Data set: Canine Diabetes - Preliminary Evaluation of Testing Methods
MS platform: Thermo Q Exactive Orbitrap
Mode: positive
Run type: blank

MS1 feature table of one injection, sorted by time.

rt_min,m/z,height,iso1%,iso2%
15.92,128.1180,4.6e5,-,-
15.92,140.0817,4.0e5,-,-
15.92,74.0600,4.0e5,-,-
15.92,126.1025,3.8e5,-,-
15.92,91.0084,3.7e5,-,-
15.92,92.5032,3.1e5,-,-
15.92,128.0818,2.2e5,-,-
15.92,123.0794,1.8e5,-,-
15.92,112.0865,1.7e5,-,-
15.92,101.0345,1.6e5,-,-
15.92,153.1134,1.5e5,-,-
15.92,115.0862,1.3e5,-,-
15.92,115.0501,1.3e5,-,-
15.92,142.0973,1.2e5,-,-
15.92,156.0764,1.1e5,-,-
15.92,130.0973,9.8e4,-,-
15.92,121.0152,9.3e4,-,-
15.92,131.0815,9.0e4,-,-
15.92,435.2619,8.3e4,-,-
15.92,161.9804,7.2e4,-,-
15.92,131.5741,6.6e4,-,-
15.93,794.6070,4.3e5,-,-
15.93,70.9910,1.8e5,-,-
15.93,112.0493,1.4e5,-,-
15.93,92.0045,7.1e4,-,-
15.93,110.8989,6.5e4,-,-
15.94,121.0508,1.0e5,-,-
15.94,110.9895,3.1e5,-,-
15.95,89.5066,4.6e5,-,-
15.95,111.9867,1.2e5,-,-
15.95,91.0083,3.7e5,-,-
15.95,87.0916,1.6e5,-,-
15.95,130.0608,6.8e4,-,-
15.95,99.0136,6.5e4,-,-
15.97,110.8972,1.1e5,-,-
15.97,81.5204,1.7e5,-,-
15.98,128.1181,3.3e5,-,-
15.98,126.1025,2.3e5,-,-
15.98,89.0081,4.4e5,-,-
15.98,103.0864,3.7e5,-,-
15.98,94.0451,8.1e4,-,-
15.98,142.5259,7.7e4,-,-
15.98,113.0705,4.5e5,-,-
15.98,91.0083,3.3e5,-,-
15.98,140.0816,2.2e5,-,-
15.98,128.0818,1.7e5,-,-
15.98,153.1133,1.0e5,-,-
15.98,131.0223,8.3e4,-,-
15.98,104.1068,7.6e4,-,-
15.98,131.5732,6.8e4,-,-
15.99,70.9910,2.3e5,-,-
15.99,88.0756,2.0e5,-,-
15.99,89.5066,4.8e5,-,-
15.99,123.0487,7.2e4,-,-
16.01,91.0081,3.0e5,-,-
16.01,101.5086,1.4e5,-,-
16.01,126.1025,2.9e5,-,-
16.01,140.0816,2.7e5,-,-
16.01,128.0818,2.3e5,-,-
16.01,87.0916,2.0e5,-,-
16.01,81.5204,1.9e5,-,-
16.01,101.0345,1.3e5,-,-
16.01,108.0683,1.1e5,-,-
16.01,123.0795,1.1e5,-,-
16.01,99.0917,8.1e4,-,-
16.01,429.3720,6.8e4,-,-
16.01,131.4935,6.6e4,-,-
16.01,217.9792,7.2e4,-,-
16.02,332.2784,9.8e4,15,-
16.03,752.5574,6.7e4,-,-
16.03,100.0110,1.7e5,-,-
16.03,337.2340,1.5e5,14,-
16.03,420.7514,7.5e4,-,-
16.03,445.7634,6.6e4,55,-
16.04,89.5066,4.2e5,-,-
16.04,110.8970,9.4e4,-,-
16.04,140.0816,3.4e5,-,-
16.04,81.5204,2.0e5,-,-
16.04,156.0765,8.0e4,-,-
16.04,179.0922,7.1e4,-,-
16.05,130.5333,8.7e4,-,-
16.05,93.5030,1.1e5,-,-
16.05,255.6447,2.1e5,36,-
16.05,331.2832,1.5e5,-,-
16.05,84.0576,9.7e4,-,-
16.05,94.0400,6.7e4,-,-
16.06,769.5937,9.5e4,-,-
16.06,256.6425,9.0e4,-,-
16.06,89.0081,4.2e5,-,-
16.06,70.9910,1.7e5,-,-
16.06,81.5203,1.6e5,-,-
16.06,130.0347,8.3e4,-,-
16.07,235.1314,1.4e5,34,-
16.08,81.5204,2.0e5,-,-
16.08,429.2609,9.7e4,-,-
16.08,86.0599,7.0e4,-,-
16.08,389.2677,1.5e5,33,-
16.08,120.5272,6.6e4,-,-
16.08,282.2782,1.9e5,25,-
16.08,92.0061,1.3e5,-,-
16.08,142.9911,1.2e5,-,-
16.09,110.9888,3.1e5,-,-
16.09,768.5975,1.6e5,-,-
16.09,111.9862,1.1e5,-,-
16.10,91.0084,3.3e5,-,-
16.10,81.5204,1.7e5,-,-
16.10,111.0540,1.4e5,-,-
16.10,92.0063,9.3e4,-,-
16.10,131.4933,6.8e4,-,-
16.10,89.0081,4.2e5,-,-
16.10,97.0760,3.9e5,5,-
16.10,81.0447,3.8e5,-,-
16.10,122.0710,2.7e5,-,-
16.10,87.0916,2.5e5,-,-
16.10,108.0683,1.4e5,-,-
16.10,115.0862,1.3e5,-,-
16.10,155.1288,9.5e4,-,-
16.10,96.0554,9.2e4,-,-
16.10,156.0764,8.6e4,-,-
16.10,130.0972,8.4e4,-,-
16.10,144.1129,8.2e4,-,-
16.10,126.1024,4.2e5,-,-
16.10,111.0912,3.6e5,-,-
16.10,140.0816,3.5e5,-,-
16.10,112.0865,1.8e5,-,-
16.10,153.1132,1.7e5,-,-
16.10,142.0973,1.2e5,-,-
16.10,151.0974,1.2e5,-,-
16.10,131.0815,1.1e5,-,-
16.10,99.0916,8.2e4,-,-
16.10,104.1067,7.9e4,-,-
16.10,127.0865,7.8e4,-,-
16.11,87.0553,2.3e5,-,-
16.11,110.5222,3.4e5,-,-
16.11,111.0509,3.2e5,-,-
16.11,103.0501,2.7e5,-,-
16.11,128.0817,2.0e5,-,-
16.11,101.0344,1.5e5,-,-
16.11,123.0792,1.2e5,-,-
16.11,115.0501,9.6e4,-,-
16.11,126.0659,8.7e4,-,-
16.11,179.0923,7.4e4,-,-
16.12,138.0659,8.2e4,-,-
16.12,129.0658,7.5e4,-,-
16.12,89.5066,4.1e5,-,-
16.12,70.9910,1.7e5,-,-
16.12,74.0600,3.1e5,-,-
16.13,127.1115,4.9e5,-,-
16.14,427.2434,1.3e5,37,-
16.14,89.5066,4.2e5,-,-
16.14,422.2897,1.5e5,36,-
16.14,84.0576,1.0e5,-,-
16.15,101.0345,9.4e4,-,-
16.15,114.5179,8.1e4,-,-
16.16,91.0083,3.4e5,-,-
16.16,87.0916,2.8e5,-,-
16.16,123.0792,2.2e5,-,-
16.16,163.0975,1.8e5,-,-
16.16,108.0683,1.7e5,-,-
16.16,87.0553,1.6e5,-,-
16.16,149.0819,1.3e5,-,-
16.16,131.0815,9.1e4,-,-
16.16,155.1289,7.3e4,-,-
16.16,96.0554,7.0e4,-,-
16.16,179.0923,6.9e4,-,-
16.16,99.0916,6.7e4,-,-
16.16,93.5029,8.3e4,-,-
16.16,110.9899,3.0e5,-,-
16.16,111.9868,1.1e5,-,-
16.17,70.9910,2.0e5,-,-
16.17,81.5204,1.6e5,-,-
16.17,769.5941,8.4e4,-,-
16.17,420.7529,7.6e4,-,-
16.17,111.1424,1.3e5,-,-
16.17,506.3605,1.0e5,-,-
16.17,114.5180,7.7e4,-,-
16.18,89.5066,3.9e5,-,-
16.18,92.5031,2.8e5,-,-
16.18,110.9001,1.1e5,-,-
16.18,98.9608,8.0e4,-,-
16.19,112.0504,1.2e5,-,-
16.19,111.9873,1.2e5,-,-
16.20,91.0083,3.4e5,-,-
16.20,798.5924,1.0e5,-,-
16.20,110.8971,1.2e5,-,-
16.20,161.9802,7.2e4,-,-
16.21,81.5204,1.9e5,-,-
16.22,114.5180,7.5e4,-,-
16.22,420.7504,7.2e4,-,-
16.22,89.5066,3.8e5,-,-
16.22,92.5031,2.9e5,-,-
16.23,89.0081,3.8e5,-,-
16.23,111.0536,2.0e5,-,-
16.23,142.5260,7.6e4,-,-
16.23,111.9858,1.0e5,-,-
16.24,92.5031,2.9e5,-,-
16.24,92.0062,1.4e5,-,-
16.24,91.0084,3.4e5,-,-
16.24,96.0555,8.9e4,-,-
16.24,128.1181,4.8e5,-,-
